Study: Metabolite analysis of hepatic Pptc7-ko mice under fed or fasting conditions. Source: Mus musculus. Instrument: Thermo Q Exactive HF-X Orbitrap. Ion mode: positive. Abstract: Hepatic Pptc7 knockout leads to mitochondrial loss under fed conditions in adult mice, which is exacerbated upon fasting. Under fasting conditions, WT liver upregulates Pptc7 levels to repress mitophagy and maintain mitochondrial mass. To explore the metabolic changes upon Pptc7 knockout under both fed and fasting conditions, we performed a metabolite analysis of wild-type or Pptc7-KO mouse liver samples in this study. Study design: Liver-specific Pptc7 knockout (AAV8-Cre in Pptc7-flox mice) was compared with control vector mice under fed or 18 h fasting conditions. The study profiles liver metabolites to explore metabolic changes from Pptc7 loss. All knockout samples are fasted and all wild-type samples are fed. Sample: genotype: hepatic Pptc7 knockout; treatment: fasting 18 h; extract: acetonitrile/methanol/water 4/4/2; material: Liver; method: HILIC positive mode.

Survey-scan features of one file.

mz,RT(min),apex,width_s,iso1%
258.2787,5.10,2.7e6,14,19
128.0818,5.11,8.4e5,31,-
156.1381,5.12,7.5e5,113,-
155.1540,5.12,3.8e5,23,-
188.0559,5.12,3.0e5,13,-
227.9699,5.14,7.9e5,44,-
687.4411,5.15,5.0e5,150,-
253.0224,5.15,4.4e5,41,-
317.1710,5.15,3.3e5,13,-
190.1182,5.19,5.4e5,18,-
123.0553,5.20,2.6e6,189,-
211.9960,5.21,2.3e6,44,-
107.9670,5.21,1.8e6,88,-
305.2251,5.23,1.1e6,15,-
190.0142,5.24,4.4e5,29,-
166.0721,5.24,4.2e5,25,-
401.0028,5.24,3.0e5,26,-
210.0869,5.29,3.0e5,153,-
298.1140,5.30,6.5e5,24,-
246.1695,5.31,3.7e5,16,-
270.2422,5.32,1.0e6,175,-
296.9734,5.32,5.2e5,35,-
365.2874,5.33,3.1e5,17,-
892.6927,5.34,1.4e6,13,59
166.0972,5.34,5.6e5,207,-
118.0863,5.36,6.7e5,142,-
88.0761,5.38,1.0e6,367,-
364.2838,5.41,1.2e6,20,-
186.2213,5.42,6.6e5,14,-
210.1332,5.46,2.5e6,29,9
86.0969,5.48,1.8e6,90,6
172.0787,5.48,1.0e6,16,-
301.1938,5.51,6.5e5,17,-
371.2281,5.51,3.4e5,22,-
97.0764,5.61,9.6e5,178,-
198.0791,5.64,4.1e5,20,-
84.0812,5.65,1.1e6,78,-
694.4946,5.68,1.3e6,114,-
98.0716,5.68,4.5e5,8,-
864.6617,5.68,4.3e5,12,-
